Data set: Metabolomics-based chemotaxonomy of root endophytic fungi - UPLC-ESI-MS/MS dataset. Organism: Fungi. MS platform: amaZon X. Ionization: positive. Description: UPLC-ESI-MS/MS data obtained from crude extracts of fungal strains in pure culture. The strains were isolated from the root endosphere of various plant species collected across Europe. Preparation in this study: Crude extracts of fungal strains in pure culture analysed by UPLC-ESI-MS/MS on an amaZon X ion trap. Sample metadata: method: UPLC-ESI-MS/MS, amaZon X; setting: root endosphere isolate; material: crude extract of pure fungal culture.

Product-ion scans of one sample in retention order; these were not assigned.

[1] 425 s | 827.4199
387.0574 (4), 407.0508 (3), 423.0656 (100), 424.0519 (67), 425.0281 (51), 426.0716 (10), 615.0086 (5), 617.0666 (4), 633.0095 (16), 634.0223 (6), 635.0186 (25), 636.0193 (7), 795.0505 (11), 796.0568 (6), 809.0296 (11), 810.0964 (6), 811.0485 (5), 825.0618 (9)

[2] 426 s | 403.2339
165.0380 (8), 167.1052 (8), 193.0323 (21), 194.0740 (5), 195.0680 (7), 209.0442 (9), 210.0698 (6), 211.0301 (48), 325.0511 (13), 343.0370 (24), 353.0585 (8), 371.0162 (100), 372.0194 (23), 373.0433 (5), 383.1628 (8), 384.1756 (8), 385.0594 (34), 386.0609 (8)

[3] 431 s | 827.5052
387.0887 (5), 407.0557 (7), 409.0609 (5), 423.0746 (100), 424.0544 (89), 425.0676 (72), 426.0465 (19), 617.0167 (11), 633.0113 (21), 634.0959 (6), 635.0260 (63), 636.0496 (24), 637.0206 (5), 795.0930 (21), 796.0115 (10), 809.0979 (34), 810.0689 (10), 811.0596 (8)

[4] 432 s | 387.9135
153.1136 (4), 163.0186 (2), 165.0523 (7), 177.0299 (3), 179.9340 (3), 193.0500 (7), 194.0608 (4), 195.0431 (100), 196.0583 (10), 197.0318 (5), 311.0490 (5), 329.0662 (32), 339.0948 (3), 355.0277 (11), 356.0625 (3), 357.0411 (29), 369.0325 (3), 371.0722 (19)

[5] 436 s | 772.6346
387.0435 (32), 388.0107 (7), 545.0680 (12), 577.0731 (14), 578.0874 (7), 579.0867 (37), 580.0801 (13), 581.0348 (100), 582.0261 (20), 707.0631 (14), 708.0056 (5), 721.0942 (10), 739.0276 (33), 740.0392 (15), 741.1502 (9), 753.0704 (7), 754.0731 (5), 755.0271 (13)

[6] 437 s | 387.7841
138.0380 (1), 153.0292 (1), 164.0041 (2), 165.1001 (10), 167.0609 (2), 177.0759 (3), 180.0372 (5), 193.0507 (10), 194.1015 (3), 195.0598 (100), 196.0377 (14), 197.0490 (2), 329.0492 (4), 355.0210 (15), 355.8615 (2), 356.0018 (1), 356.9938 (5), 371.1806 (4)

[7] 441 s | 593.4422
353.0385 (9), 365.0799 (8), 381.0547 (12), 383.0405 (53), 384.0101 (12), 385.0851 (6), 399.0339 (70), 400.0155 (16), 401.0557 (57), 402.0247 (15), 533.0441 (27), 534.0249 (7), 535.0675 (8), 543.0392 (7), 561.0070 (100), 561.9923 (27), 575.0267 (18), 576.9518 (30)

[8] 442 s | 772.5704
387.0467 (24), 545.0504 (38), 546.0773 (13), 577.0444 (14), 578.1144 (16), 579.0900 (41), 580.0575 (16), 581.0087 (83), 582.0443 (14), 707.0549 (70), 708.0764 (29), 721.1042 (21), 729.0500 (44), 739.0464 (100), 740.0169 (46), 741.0417 (18), 753.0640 (16), 755.0755 (22)

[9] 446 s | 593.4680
353.0394 (7), 381.0463 (11), 382.0343 (7), 383.0504 (45), 384.0277 (11), 399.0553 (100), 400.0210 (25), 401.0501 (80), 402.1054 (14), 533.0243 (20), 534.0228 (10), 551.0396 (6), 561.0270 (94), 562.0239 (29), 563.0534 (10), 574.9876 (20), 575.9729 (7), 577.0454 (25)

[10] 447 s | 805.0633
337.0582 (8), 355.0705 (15), 387.0919 (93), 388.1203 (8), 401.1036 (11), 403.0845 (16), 417.0864 (100), 418.1284 (26), 705.0272 (11), 737.0652 (16), 755.0850 (10), 769.1284 (10), 770.1682 (9), 771.1087 (8), 773.0742 (89), 774.0204 (33), 787.0932 (74), 788.0726 (31)

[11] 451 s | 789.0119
325.0992 (2), 343.0507 (2), 371.0800 (3), 387.0773 (100), 388.0429 (8), 401.0368 (13), 401.9958 (2), 403.0514 (57), 404.0205 (6), 545.0839 (2), 547.0769 (2), 707.0552 (6), 708.0505 (4), 739.0660 (11), 740.0895 (6), 757.0394 (2), 771.1240 (24), 772.0897 (7)

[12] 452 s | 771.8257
387.0347 (8), 545.0863 (11), 577.0182 (22), 579.0977 (25), 580.0072 (9), 581.0244 (33), 707.1011 (20), 721.0797 (85), 722.0784 (28), 723.0431 (8), 729.0577 (70), 730.0742 (16), 739.0571 (55), 740.0661 (25), 741.0646 (19), 753.0582 (100), 754.0854 (34), 754.9869 (10)
